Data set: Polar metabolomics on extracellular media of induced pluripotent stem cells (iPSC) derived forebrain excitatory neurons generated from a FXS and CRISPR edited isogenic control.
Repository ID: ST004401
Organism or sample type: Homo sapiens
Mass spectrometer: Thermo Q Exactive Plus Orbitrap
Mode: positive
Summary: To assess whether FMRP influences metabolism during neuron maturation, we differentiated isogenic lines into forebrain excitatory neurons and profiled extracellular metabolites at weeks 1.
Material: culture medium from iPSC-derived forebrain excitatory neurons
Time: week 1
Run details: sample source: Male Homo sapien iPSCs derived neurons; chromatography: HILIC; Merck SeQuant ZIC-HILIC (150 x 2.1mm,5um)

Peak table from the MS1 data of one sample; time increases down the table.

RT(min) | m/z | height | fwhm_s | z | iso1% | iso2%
0.87 | 223.119 | 3.6e4 | 22 | - | - | -
0.87 | 279.101 | 3.4e4 | 13 | - | - | -
0.87 | 169.142 | 3.4e4 | 35 | - | - | -
0.87 | 84.064 | 3.1e4 | 54 | - | - | -
0.90 | 240.171 | 2.8e4 | 7 | - | - | -
0.92 | 130.164 | 8.1e4 | 28 | - | - | -
0.92 | 217.105 | 4.6e4 | 32 | - | - | -
0.92 | 123.081 | 3.7e4 | 42 | - | - | -
0.92 | 152.093 | 3.0e4 | 22 | - | - | -
0.92 | 128.090 | 3.0e4 | 36 | - | - | -
0.95 | 272.186 | 3.1e4 | 20 | - | - | -
0.97 | 126.066 | 2.8e5 | 119 | - | - | -
0.97 | 85.077 | 2.8e5 | 121 | - | - | -
0.97 | 109.076 | 2.6e5 | 125 | - | - | -
0.97 | 134.071 | 1.9e5 | 121 | - | - | -
0.97 | 121.076 | 1.0e5 | 25 | - | - | -
0.97 | 150.128 | 8.8e4 | 66 | - | - | -
0.97 | 118.083 | 8.3e4 | 45 | - | - | -
0.97 | 179.119 | 4.0e4 | 17 | - | - | -
0.97 | 127.062 | 3.9e4 | 16 | - | - | -
0.97 | 162.066 | 3.9e4 | 35 | - | - | -
0.97 | 118.092 | 3.8e4 | 57 | - | - | -
0.97 | 179.082 | 3.6e4 | 34 | - | - | -
0.97 | 211.144 | 3.4e4 | 66 | - | - | -
0.97 | 277.095 | 3.4e4 | 52 | - | - | -
0.97 | 225.123 | 3.4e4 | 25 | - | - | -
0.97 | 200.093 | 3.3e4 | 13 | - | - | -
1.00 | 198.149 | 3.6e5 | 111 | - | - | -
1.00 | 99.092 | 1.6e5 | 118 | - | - | -
1.00 | 208.023 | 8.2e4 | 9 | - | - | -
1.00 | 74.072 | 4.9e4 | 83 | - | - | -
1.00 | 234.918 | 4.3e4 | 98 | - | - | -
1.00 | 112.095 | 4.3e4 | 60 | - | - | -
1.00 | 257.960 | 4.2e4 | 48 | - | - | -
1.00 | 160.076 | 3.7e4 | 38 | - | - | -
1.00 | 87.100 | 3.7e4 | 48 | - | - | -
1.00 | 238.118 | 3.2e4 | 22 | - | - | -
1.00 | 221.103 | 3.0e4 | 19 | - | - | -
1.00 | 174.149 | 2.8e4 | 16 | - | - | -
1.00 | 246.134 | 2.7e4 | 16 | - | - | -
1.02 | 141.983 | 4.2e4 | 92 | - | - | -
1.04 | 150.027 | 3.2e4 | 13 | - | - | -
1.07 | 74.080 | 8.2e4 | 115 | - | - | -
1.07 | 180.077 | 4.0e4 | 55 | - | - | -
1.07 | 185.092 | 4.0e4 | 71 | - | - | -
1.07 | 228.196 | 2.5e4 | 10 | - | - | -
1.09 | 200.128 | 4.1e4 | 73 | - | - | -
1.09 | 163.133 | 4.0e4 | 54 | - | - | -
1.09 | 192.113 | 3.3e4 | 22 | - | - | -
1.09 | 229.119 | 3.2e4 | 17 | - | - | -
1.09 | 170.081 | 3.1e4 | 13 | - | - | -
1.12 | 236.035 | 4.0e4 | 23 | - | - | -
1.12 | 89.060 | 3.5e4 | 12 | - | - | -
1.12 | 118.099 | 3.4e4 | 20 | - | - | -
1.14 | 143.118 | 8.4e4 | 116 | - | - | -
1.14 | 157.046 | 3.4e4 | 16 | - | - | -
1.17 | 221.074 | 3.2e4 | 36 | - | - | -
1.17 | 144.077 | 3.1e4 | 47 | - | - | -
1.19 | 157.170 | 5.6e4 | 82 | - | - | -
1.19 | 153.114 | 4.6e4 | 101 | - | - | -
1.19 | 159.100 | 3.8e4 | 57 | - | - | -
1.19 | 175.090 | 2.9e4 | 12 | - | - | -
1.19 | 421.173 | 2.9e4 | 25 | - | - | -
1.21 | 113.071 | 3.7e5 | 124 | - | - | -
1.21 | 152.082 | 1.9e5 | 119 | - | - | -
1.21 | 154.098 | 1.9e5 | 122 | - | - | -
1.21 | 145.097 | 7.5e4 | 119 | - | - | -
1.21 | 222.112 | 7.2e4 | 55 | - | - | -
1.21 | 208.023 | 6.0e4 | 9 | - | - | -
1.21 | 154.050 | 4.5e4 | 95 | - | - | -
1.21 | 191.085 | 4.4e4 | 70 | - | - | -
1.21 | 141.051 | 4.1e4 | 89 | - | - | -
1.21 | 178.086 | 3.9e4 | 13 | - | - | -
1.21 | 198.124 | 3.7e4 | 28 | - | - | -
1.21 | 194.092 | 3.5e4 | 29 | - | - | -
1.21 | 203.093 | 2.9e4 | 23 | - | - | -
1.21 | 184.064 | 2.9e4 | 23 | - | - | -
1.21 | 208.145 | 2.6e4 | 19 | - | - | -
1.21 | 275.175 | 2.3e4 | 13 | - | - | -
1.24 | 160.901 | 3.3e4 | 35 | - | - | -
1.24 | 180.088 | 3.2e4 | 20 | - | - | -
1.24 | 165.066 | 2.8e4 | 22 | - | - | -
1.26 | 118.082 | 8.8e4 | 80 | - | - | -
1.26 | 168.113 | 8.1e4 | 119 | - | - | -
1.26 | 196.108 | 4.5e4 | 54 | - | - | -
1.29 | 127.087 | 3.7e5 | 121 | - | - | -
1.29 | 239.106 | 5.4e4 | 47 | - | - | -
1.29 | 100.087 | 4.8e4 | 41 | - | - | -
1.29 | 144.113 | 4.7e4 | 77 | - | - | -
1.29 | 209.201 | 4.3e4 | 34 | - | - | -
1.29 | 212.085 | 4.1e4 | 47 | - | - | -
1.29 | 238.180 | 3.5e4 | 12 | - | - | -
1.29 | 160.087 | 2.9e4 | 25 | - | - | -
1.29 | 184.133 | 2.8e4 | 6 | - | - | -
1.31 | 209.103 | 4.8e4 | 95 | - | - | -
1.31 | 154.061 | 4.3e4 | 106 | - | - | -
1.31 | 213.123 | 4.2e4 | 66 | - | - | -
1.31 | 283.165 | 3.8e4 | 80 | - | - | -
1.31 | 193.122 | 3.2e4 | 36 | - | - | -
1.31 | 102.055 | 3.0e4 | 31 | - | - | -
